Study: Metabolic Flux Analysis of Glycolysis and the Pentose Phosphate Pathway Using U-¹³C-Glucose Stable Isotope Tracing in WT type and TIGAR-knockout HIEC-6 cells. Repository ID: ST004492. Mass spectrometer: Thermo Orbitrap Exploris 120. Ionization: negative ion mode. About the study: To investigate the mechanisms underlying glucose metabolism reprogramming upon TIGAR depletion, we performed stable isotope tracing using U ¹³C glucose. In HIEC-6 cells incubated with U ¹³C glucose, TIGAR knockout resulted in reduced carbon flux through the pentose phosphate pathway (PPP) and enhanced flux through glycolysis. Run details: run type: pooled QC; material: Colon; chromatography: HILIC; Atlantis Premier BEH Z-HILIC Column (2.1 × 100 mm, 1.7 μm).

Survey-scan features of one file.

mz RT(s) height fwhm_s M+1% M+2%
115.9207 271 1.2e6 3 14 -
84.0454 271 1.1e6 3 7 -
125.0357 271 8.7e5 4 7 14
82.0298 271 4.0e5 4 - -
99.0563 271 3.0e5 4 - -
120.0316 272 4.8e6 15 - -
93.0206 272 2.4e6 12 - -
80.0016 272 6.0e5 5 5 -
135.0425 272 6.0e5 4 6 -
96.0203 272 6.0e5 5 4 -
121.0156 272 5.6e5 2 - -
118.0159 272 4.4e5 7 - -
146.0345 272 3.5e5 15 - -
104.0128 272 3.3e5 6 - -
116.9285 272 5.7e6 4 - -
89.0244 273 7.0e5 3 - -
135.0425 273 4.7e5 2 - -
121.0156 274 4.0e5 6 - -
116.9285 274 1.1e7 3 0 3
117.9287 274 1.2e6 4 7 1
114.9341 274 5.6e5 3 - -
135.0424 274 4.0e5 3 - -
85.0043 274 3.4e5 12 - -
146.9659 274 2.9e5 2 - -
99.9258 274 2.7e5 11 - -
158.9390 275 1.2e6 24 - -
88.0404 275 2.9e5 11 - -
96.0203 276 3.6e5 3 - -
118.0510 277 4.1e6 3 5 1
135.0299 277 9.9e5 5 - -
130.0873 277 3.0e5 16 - -
154.0622 277 2.7e6 4 6 1
89.0244 277 1.2e6 5 3 1
113.0356 277 6.6e5 1 6 3
74.0247 277 4.6e6 3 - -
105.0193 277 2.7e5 4 6 -
131.0462 278 1.7e6 2 5 -
113.0357 278 9.9e5 2 4 2
114.0197 278 4.5e5 2 4 -
80.0016 278 3.7e5 5 - -
96.0203 279 3.8e5 3 - -
72.0091 279 9.1e5 2 - -
135.0424 279 3.9e5 18 - -
114.9341 279 2.8e5 2 - -
104.0353 280 2.4e7 4 4 1
74.0247 280 1.1e7 4 2 -
121.0156 280 3.2e5 4 - -
100.9336 281 3.0e5 3 - -
98.9490 281 2.9e5 3 - -
115.9207 281 2.9e5 2 14 3
99.9258 281 2.6e5 3 - -
105.0388 282 3.3e5 2 - -
99.9258 282 2.7e5 2 - -
114.9341 282 4.7e5 2 - -
116.9285 283 8.9e6 4 0 1
141.0169 283 6.6e6 14 - -
146.9659 283 2.9e5 2 - -
98.9490 287 2.6e5 4 - -
118.9269 288 3.1e5 3 - -
99.9258 288 2.8e5 6 - -
114.9341 289 5.7e5 7 - -
98.9490 290 2.8e5 3 - -
117.9287 290 1.2e6 32 8 -
116.9285 291 1.1e7 7 0 3
146.9659 291 3.2e5 6 - -
98.9490 291 2.8e5 3 - -
136.8917 293 6.1e5 7 - -
135.0429 294 2.6e5 2 - -
89.0244 294 3.2e5 4 - -
114.9341 295 4.9e5 2 - -
96.0203 295 2.6e5 3 - -
136.8917 295 7.3e5 2 - -
98.9490 296 2.8e5 6 - -
114.9341 296 5.1e5 1 - -
135.8948 297 2.8e5 6 - -
118.9269 297 3.0e5 5 5 -
114.9341 298 5.1e5 12 - -
136.8917 301 8.9e5 6 - -
98.9490 301 2.8e5 2 - -
146.9659 301 2.6e5 11 - -
135.8948 302 3.3e5 7 - -
89.0245 302 2.9e5 4 - -
89.0244 303 3.2e5 11 - -
103.0037 303 3.1e5 3 5 -
141.0169 305 3.1e6 3 - -
136.8917 305 9.9e5 3 - -
135.8948 305 3.4e5 5 - -
136.8917 307 9.5e5 2 - -
116.9285 308 9.2e6 5 0 3
93.0206 308 9.2e5 7 - -
141.0169 309 2.9e6 9 - -
116.9285 310 9.1e6 3 0 3
136.8917 311 1.0e6 3 - -
135.8948 311 3.5e5 3 - -
93.0206 314 9.1e5 3 - -
78.9590 314 3.5e5 4 - -
136.8917 315 1.1e6 4 - -
114.9341 315 4.7e5 2 - -
135.8947 315 3.8e5 2 - -
98.9490 317 3.1e5 7 - -
